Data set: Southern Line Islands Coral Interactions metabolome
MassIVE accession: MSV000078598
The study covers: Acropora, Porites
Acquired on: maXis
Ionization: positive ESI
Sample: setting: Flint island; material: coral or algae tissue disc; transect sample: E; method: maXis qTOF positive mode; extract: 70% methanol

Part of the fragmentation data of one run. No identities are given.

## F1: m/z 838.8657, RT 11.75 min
Major: 430.913, 362.924, 294.940, 226.952
Moderate: 638.997, 568.440, 566.883, 498.905, 494.562, 443.320, 381.160, 379.263, 363.929, 237.164, 228.961, 206.052, 174.086, 173.082

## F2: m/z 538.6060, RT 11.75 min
Major: 536.593, 536.571, 520.575, 518.564, 518.342, 497.273, 496.267, 493.552, 483.530, 415.346, 377.282, 364.304, 283.318, 282.313, 256.255, 254.283, 254.159
Moderate: 271.156

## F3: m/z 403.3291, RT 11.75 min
Major: 401.317, 401.223, 347.250, 335.236, 333.198, 331.212, 303.161, 283.259, 263.163, 233.074, 217.104, 197.078, 187.113, 177.127, 158.962, 153.046, 145.057, 123.050

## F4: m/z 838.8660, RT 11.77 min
Major: 430.916, 362.927, 226.950
Moderate: 835.496, 702.884, 566.891, 509.586, 508.570, 498.898, 477.319, 434.332, 389.043, 377.235, 363.915, 355.080, 353.263, 274.141, 145.118

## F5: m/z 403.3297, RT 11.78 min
Major: 401.303, 401.274, 401.244, 345.199, 341.247, 333.207, 291.236, 289.218, 249.074, 223.102, 221.109, 217.083, 185.055, 165.099, 165.053, 161.093, 134.998, 128.082

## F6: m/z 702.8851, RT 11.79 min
Major: 430.917, 362.928
Moderate: 700.589, 699.517, 571.080, 498.898, 431.921, 414.874, 250.100, 226.951, 158.964
Minor: 699.393, 483.318, 432.970, 419.354, 347.189, 158.089, 123.047

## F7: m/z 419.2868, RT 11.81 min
Major: 417.295, 417.267, 417.259, 363.208, 362.235, 329.133, 315.268, 307.186, 306.199, 295.139, 263.165, 263.133, 249.176, 190.088, 158.970, 155.058, 123.041, 107.085

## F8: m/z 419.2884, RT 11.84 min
Major: 417.245, 291.173, 219.099, 193.088, 181.082
Moderate: 378.200, 361.263, 359.257, 359.228, 357.260, 317.165, 299.156, 230.890, 217.071, 179.094, 175.113, 142.057, 122.036

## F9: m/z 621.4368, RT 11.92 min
Major: 619.407, 619.396, 485.351, 226.953, 218.948, 158.966, 157.084
Moderate: 591.406, 584.379, 454.514, 409.243, 407.119, 295.152, 294.165, 284.218, 271.978, 259.061, 120.963

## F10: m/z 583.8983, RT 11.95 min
Major: 582.369, 581.481, 581.352, 563.361, 516.179, 398.899, 378.899, 351.182, 335.152, 321.203, 311.926, 243.941, 242.922, 228.955, 226.950, 140.150, 125.126, 109.096

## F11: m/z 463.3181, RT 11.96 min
Major: 461.357, 461.319, 461.282, 443.355, 403.231, 389.250, 349.262, 309.178, 291.089, 265.140, 189.009, 175.030, 158.964, 152.082, 130.008, 112.080, 111.081, 90.979

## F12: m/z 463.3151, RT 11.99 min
Major: 461.376, 461.322, 461.278, 461.272, 461.190, 460.419, 447.185, 445.390, 401.300, 401.271, 349.165, 338.159, 263.194, 234.131, 233.175, 211.089, 193.087, 62.920

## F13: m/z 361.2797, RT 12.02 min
Major: 359.260, 288.265, 271.164, 259.167, 259.141, 255.167, 252.858, 248.168, 242.869, 236.124, 234.113, 231.135, 226.957, 190.980, 190.167, 162.085, 158.962, 90.982

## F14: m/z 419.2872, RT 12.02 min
Major: 417.331, 417.311, 417.252, 401.229, 371.242, 360.222, 335.201, 305.135, 280.115, 264.154, 249.112, 205.128, 203.107, 192.110, 192.065, 175.223, 169.050, 153.056

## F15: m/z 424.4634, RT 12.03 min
Major: 358.161, 355.236, 295.219, 293.148, 265.104, 261.104, 235.132, 228.232, 219.144, 219.024, 200.196, 198.136, 193.077, 172.170, 146.986, 140.084, 111.039
Moderate: 102.093

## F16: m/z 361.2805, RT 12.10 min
Major: 359.228, 343.181, 319.185, 303.194, 301.218, 293.186, 269.299, 251.095, 247.122, 223.165, 220.143, 193.107, 190.977, 177.083, 176.078, 159.966, 158.964, 90.977

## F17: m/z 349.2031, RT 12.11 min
Major: 347.237, 347.200, 331.096, 302.709, 291.160, 291.121, 245.136, 239.244, 238.150, 237.134, 221.124, 189.136, 185.123, 152.076, 135.107, 123.097, 123.036, 115.054

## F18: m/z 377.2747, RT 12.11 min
Major: 375.246, 309.131, 207.135
Moderate: 335.223, 320.190, 317.215, 317.188, 307.189, 305.169, 276.142, 221.151, 197.127, 193.087, 183.100, 180.121, 175.951, 123.078, 107.965

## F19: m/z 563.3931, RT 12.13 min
Major: 226.951, 158.965
Moderate: 561.527, 561.480, 561.406, 561.369, 560.449, 560.365, 522.590, 520.584, 389.307, 382.917, 296.343, 284.303, 265.148, 256.266, 233.106, 122.080

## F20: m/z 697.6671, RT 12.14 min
Major: 695.635, 226.952
Moderate: 695.585, 695.498, 666.468, 459.450, 430.914, 403.209, 362.931, 361.270, 321.294, 311.280, 294.942, 274.109, 186.121, 174.947, 158.978, 90.976

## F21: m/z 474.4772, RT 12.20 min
Major: 472.497, 415.331, 415.248, 413.354, 405.221, 399.174, 373.272, 371.236, 316.318, 263.164, 220.074, 204.137, 174.013, 172.114, 116.052, 100.851
Moderate: 455.255, 429.295

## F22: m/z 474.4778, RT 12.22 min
Major: 472.475, 471.306, 442.304, 355.208, 343.219, 336.266, 335.190, 221.115, 195.102, 173.121, 172.112, 172.066, 144.984, 138.103, 121.101, 116.056, 95.091, 94.044

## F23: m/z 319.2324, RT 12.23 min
Major: 317.188, 303.156, 274.016, 264.160, 263.191, 263.166, 261.154, 235.122, 231.138, 204.183, 200.148, 191.068, 169.973, 163.070, 160.112, 148.114, 124.106, 111.080

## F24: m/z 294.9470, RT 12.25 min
Major: 293.172, 293.138, 277.196, 275.167, 248.172, 247.163, 237.123, 235.122, 227.027, 207.101, 180.908, 177.176, 177.097, 160.138, 158.963, 151.035, 136.060, 90.978

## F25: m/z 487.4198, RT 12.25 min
Major: 485.369, 485.360, 485.186, 431.270, 429.258, 393.301, 343.178, 319.161, 278.148, 220.145, 216.926, 207.095, 206.165, 193.074, 185.081, 181.082, 158.966, 149.034

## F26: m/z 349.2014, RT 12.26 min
Major: 347.245, 347.188, 301.174, 294.145, 293.180, 277.180, 239.134, 232.166, 207.138, 185.119, 179.073, 177.113, 176.079, 167.072, 137.058, 133.034, 123.085, 97.064

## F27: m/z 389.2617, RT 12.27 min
Major: 387.236, 387.174, 372.213, 371.226, 347.130, 331.188, 329.252, 321.205, 271.148, 235.136, 233.118, 207.929, 193.090, 182.060, 178.981, 164.078, 135.047, 97.068

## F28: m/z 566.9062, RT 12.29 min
Major: 226.952
Moderate: 565.395, 565.365, 565.324, 564.647, 564.599, 564.446, 564.369, 563.365, 520.582, 506.571, 284.295, 227.949, 158.964
Minor: 496.288, 466.540, 310.174, 215.092

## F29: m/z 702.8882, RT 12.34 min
Major: 362.924, 226.950
Moderate: 700.614, 700.464, 699.549, 672.412, 566.871, 430.908, 363.918, 363.755, 311.157, 294.939, 277.172, 249.147, 184.967, 158.959, 117.091, 78.041

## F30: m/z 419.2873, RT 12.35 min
Major: 417.366, 417.297, 417.246, 417.239, 405.205, 376.247, 364.032, 360.165, 351.109, 335.177, 315.222, 291.229, 275.164, 235.125, 231.084, 209.096, 194.107, 158.956

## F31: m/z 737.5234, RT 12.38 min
Major: 735.472, 566.882, 523.585, 227.949, 226.951
Moderate: 735.838, 735.510, 735.433, 467.333, 362.927, 294.842, 274.172, 264.165, 242.933, 200.155, 158.958, 137.056, 134.085

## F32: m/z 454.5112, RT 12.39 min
Major: 437.484, 339.208, 291.227, 291.122, 262.018, 249.189, 226.250, 200.206, 164.075, 132.986, 110.104
Moderate: 386.236, 277.102, 239.120, 228.228, 180.980, 124.070, 107.967

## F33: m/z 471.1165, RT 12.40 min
Major: 469.298, 172.114
Moderate: 469.250, 468.271, 432.097, 415.317, 413.332, 413.215, 405.216, 404.222, 395.171, 357.197, 335.140, 330.880, 231.133, 193.795, 152.112, 100.108

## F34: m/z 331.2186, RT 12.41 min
Major: 329.153, 316.200, 302.244, 275.150, 268.254, 254.020, 240.257, 215.063, 209.141, 197.165, 193.078, 185.122, 183.070, 181.118, 177.021, 175.067, 152.024, 119.085

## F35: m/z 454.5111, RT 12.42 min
Major: 452.486, 439.169, 414.293, 385.276, 353.124, 336.097, 327.285, 321.117, 309.172, 303.182, 293.130, 273.176, 254.279, 226.252, 188.980, 187.126, 164.153, 121.061

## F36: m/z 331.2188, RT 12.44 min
Major: 329.189, 275.164, 273.147, 272.158, 252.766, 240.274, 240.212, 240.129, 235.100, 229.106, 218.165, 201.123, 161.139, 158.101, 123.113, 123.075, 119.050, 109.102

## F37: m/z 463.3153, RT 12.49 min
Major: 461.357, 461.280, 399.365, 393.264, 393.220, 277.139, 267.874, 156.076, 111.120, 107.972
Moderate: 461.267, 443.386, 292.147, 233.075, 212.111, 180.008, 157.019, 153.054

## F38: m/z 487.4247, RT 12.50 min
Major: 485.388, 485.311, 453.373, 442.681, 422.301, 419.305, 331.197, 319.188, 257.130, 253.064, 233.218, 219.107, 217.036, 216.933, 215.125, 209.076, 158.968, 151.079

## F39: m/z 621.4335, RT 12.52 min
Major: 619.716, 619.430, 619.371, 618.511, 520.579, 433.192, 351.190, 300.854, 295.141, 226.952, 221.114, 215.121, 209.112, 165.098, 158.970, 152.043, 123.079, 115.079

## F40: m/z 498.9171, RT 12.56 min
Major: 496.548, 496.319, 495.563, 226.951, 158.963
Moderate: 497.248, 497.215, 496.597, 478.534, 450.499, 443.321, 366.893, 268.301, 230.934, 219.059, 176.971, 165.088, 90.978

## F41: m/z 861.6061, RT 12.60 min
Major: 859.672, 858.728, 858.687, 591.528, 591.397, 547.809, 547.296, 523.598, 522.606, 415.294, 400.271, 379.922, 356.374, 336.144, 275.166, 226.949, 177.122, 158.965

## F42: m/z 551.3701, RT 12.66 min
Major: 549.381, 549.347, 493.552, 492.549, 226.949
Moderate: 549.368, 548.395, 548.343, 548.287, 508.549, 507.293, 408.361, 317.200, 296.264, 241.865, 223.100, 206.128, 158.963

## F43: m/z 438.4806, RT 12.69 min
Major: 435.256, 434.656, 373.148, 372.161, 371.252, 371.168, 367.183, 301.172, 289.134, 286.315, 282.107, 265.170, 235.134, 234.131, 225.113, 179.104, 164.920, 153.086

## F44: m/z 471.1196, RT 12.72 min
Major: 469.516, 469.283, 468.515, 468.321, 415.223, 405.348, 403.329, 335.052, 314.237, 292.144, 280.115, 273.151, 267.139, 235.149, 226.951, 172.116, 153.057, 116.052

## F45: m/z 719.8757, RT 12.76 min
Major: 717.680, 471.244, 362.929, 242.918, 226.949
Moderate: 586.392, 465.150, 451.312, 396.920, 381.187, 311.923, 297.171, 294.946, 248.300, 247.214, 244.925, 218.120, 182.085

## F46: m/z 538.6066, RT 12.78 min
Major: 536.614, 536.587, 284.294, 283.314, 282.316, 256.259, 254.284
Moderate: 536.346, 536.331, 520.580, 518.515, 493.550, 469.377, 255.291, 215.112, 173.114, 172.894, 139.070

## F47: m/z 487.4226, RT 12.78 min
Major: 485.397, 485.368, 485.279, 484.282, 415.347, 401.356, 401.308, 388.215, 345.273, 288.318, 284.005, 263.161, 219.233, 206.968, 197.118, 158.962, 147.076, 95.089

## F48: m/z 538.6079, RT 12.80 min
Major: 536.620, 536.583, 521.578, 520.585, 492.549, 286.316, 284.294, 283.319, 282.316, 268.299, 256.272, 254.285, 226.948
Moderate: 497.280, 493.544, 287.266, 258.281, 255.287

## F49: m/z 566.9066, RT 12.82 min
Major: 226.951
Moderate: 565.365, 564.369, 563.354, 282.314, 158.964
Minor: 563.365, 520.585, 450.362, 433.335, 377.218, 361.218, 284.297, 283.319, 270.295, 227.950, 226.873, 63.015

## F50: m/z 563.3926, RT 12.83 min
Major: 226.951, 158.962
Moderate: 561.455, 561.412, 561.333, 560.394, 520.581, 493.241, 469.311, 451.385, 381.183, 319.254, 289.149, 284.296, 282.317, 227.956, 214.785, 132.022

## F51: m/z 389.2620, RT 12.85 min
Major: 387.358, 387.315, 387.243, 387.139, 333.278, 319.187, 303.201, 285.135, 253.131, 233.113, 228.132, 223.859, 219.096, 207.095, 206.051, 179.111, 123.037, 101.068

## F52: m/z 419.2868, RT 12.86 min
Major: 417.297, 417.244, 416.237, 349.178, 346.252, 307.142, 294.220, 283.102, 279.168, 279.131, 277.057, 263.161, 229.125, 193.080, 155.069, 149.131, 136.044, 95.086

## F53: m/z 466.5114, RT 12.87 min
Major: 464.304, 463.385, 463.294, 285.086, 283.231, 270.282, 243.258, 242.250
Moderate: 450.500, 312.330, 283.050, 263.125, 258.282, 256.258, 236.052, 223.137, 214.207, 203.180

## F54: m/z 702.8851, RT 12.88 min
Major: 430.915, 362.926
Moderate: 700.646, 700.633, 700.612, 700.557, 700.526, 699.990, 699.650, 699.633, 699.598, 699.485, 498.907, 431.921, 340.702, 227.965, 226.952, 179.114

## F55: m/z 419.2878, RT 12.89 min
Major: 417.298, 416.292, 403.247, 401.219, 361.234, 359.260, 327.173, 297.285, 285.099, 279.159, 275.166, 258.279, 247.174, 237.105, 233.108, 171.064, 146.989, 125.110

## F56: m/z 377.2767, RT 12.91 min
Major: 375.291, 375.239, 375.197, 321.198, 319.225, 317.223, 291.118, 261.149, 251.134, 249.117, 237.101, 230.153, 207.140, 203.107, 191.071, 182.089, 168.069, 109.109

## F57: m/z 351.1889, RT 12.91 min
Major: 349.182
Moderate: 351.184, 321.237, 305.138, 290.192, 239.137, 236.097, 233.112, 225.120, 193.082, 193.052, 188.076, 186.121, 185.121, 182.036, 173.054, 122.069, 108.055

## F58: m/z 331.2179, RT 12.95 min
Major: 329.200, 311.220, 291.158, 287.158, 276.165, 275.174, 268.268, 240.237, 235.128, 233.887, 212.024, 205.117, 193.049, 166.123, 155.110, 125.115, 111.078, 109.067

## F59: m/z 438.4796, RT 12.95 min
Major: 332.270, 257.126, 205.091, 205.043, 186.185
Moderate: 369.234, 305.106, 267.115, 256.265, 251.130, 215.066, 214.223, 200.142, 187.187, 179.109, 163.159, 118.086, 109.063

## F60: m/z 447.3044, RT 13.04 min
Major: 445.326, 445.272, 444.347, 421.270, 389.225, 388.324, 387.301, 387.218, 361.283, 354.244, 342.210, 303.234, 289.143, 218.918, 207.131, 188.026, 123.042, 114.093

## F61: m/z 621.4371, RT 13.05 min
Major: 619.403, 619.360, 226.948, 216.919
Moderate: 619.460, 606.653, 599.411, 597.362, 566.630, 520.581, 509.551, 501.476, 486.366, 399.754, 379.166, 222.154, 179.074, 140.152

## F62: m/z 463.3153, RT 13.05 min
Major: 461.262, 460.441, 460.325, 443.344, 399.358, 389.321, 386.307, 379.223, 375.324, 375.250, 375.065, 308.221, 293.171, 254.185, 186.191, 182.126, 159.113, 154.055

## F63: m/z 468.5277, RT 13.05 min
Major: 466.806, 466.522, 450.498, 432.260, 426.236, 409.237, 397.243, 356.048, 321.158, 298.312, 244.264, 239.077, 238.158, 231.101, 191.139, 189.062, 173.132, 125.059

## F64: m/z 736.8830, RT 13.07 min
Major: 704.868, 702.867, 609.238, 603.490, 498.898, 496.348, 467.325, 430.904, 429.301, 395.173, 352.917, 295.937, 294.938, 272.084, 253.072, 226.951, 226.149, 173.113

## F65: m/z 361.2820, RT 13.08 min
Major: 347.157, 343.186, 305.177, 303.191, 303.154, 299.188, 268.299, 249.111, 238.182, 231.854, 226.952, 225.106, 221.125, 219.856, 172.119, 158.965, 133.025, 97.065

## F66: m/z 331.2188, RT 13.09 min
Major: 329.198, 273.114, 243.169, 234.088, 233.157, 227.887, 215.156, 213.117, 208.120, 190.092, 175.136, 135.009, 123.049
Moderate: 316.197, 304.261, 288.237, 287.150, 240.270

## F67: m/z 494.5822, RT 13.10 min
Major: 226.952, 158.964
Moderate: 492.526, 435.290, 433.333, 429.298, 405.329, 405.212, 381.797, 363.800, 357.157, 310.139, 302.061, 230.931, 193.084, 162.077, 143.948, 140.971

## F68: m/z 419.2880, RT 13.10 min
Major: 417.369, 417.304, 417.257, 417.213, 359.261, 349.205, 349.179, 333.202, 290.244, 287.079, 267.121, 261.185, 216.920, 197.070, 171.090, 142.061, 135.053, 127.038

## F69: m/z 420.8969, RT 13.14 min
Major: 419.277, 226.949, 158.965
Moderate: 419.351, 419.202, 418.282, 401.307, 389.739, 333.272, 305.141, 251.132, 223.093, 218.922, 216.921, 205.083, 181.088, 141.052, 65.982

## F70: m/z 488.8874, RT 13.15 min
Major: 487.222, 453.339, 230.926, 226.951, 218.920, 216.917, 158.966
Moderate: 487.305, 486.771, 475.707, 446.323, 329.186, 321.143, 291.117, 235.130, 205.157, 133.003, 129.990

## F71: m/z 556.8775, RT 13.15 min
Major: 554.895, 554.377, 352.901, 226.952, 216.923
Moderate: 555.345, 555.277, 554.609, 527.341, 521.325, 491.317, 426.327, 420.893, 362.930, 291.124, 246.155, 211.095, 158.966

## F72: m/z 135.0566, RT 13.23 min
Major: 121.088, 120.077, 106.064
Moderate: 133.076

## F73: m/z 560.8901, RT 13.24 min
Major: 288.923, 220.936
Moderate: 548.840, 523.257, 474.314, 473.326, 458.855, 376.856, 362.188, 322.292, 302.916, 282.910, 263.125, 250.067, 195.014, 158.968, 154.100, 139.012

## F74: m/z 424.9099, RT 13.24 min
Major: 407.210, 382.219, 377.123, 324.888, 324.185, 317.927, 315.069, 250.817, 249.108, 223.090, 221.935, 220.934, 214.916, 199.939, 181.080, 177.114, 157.054, 131.093
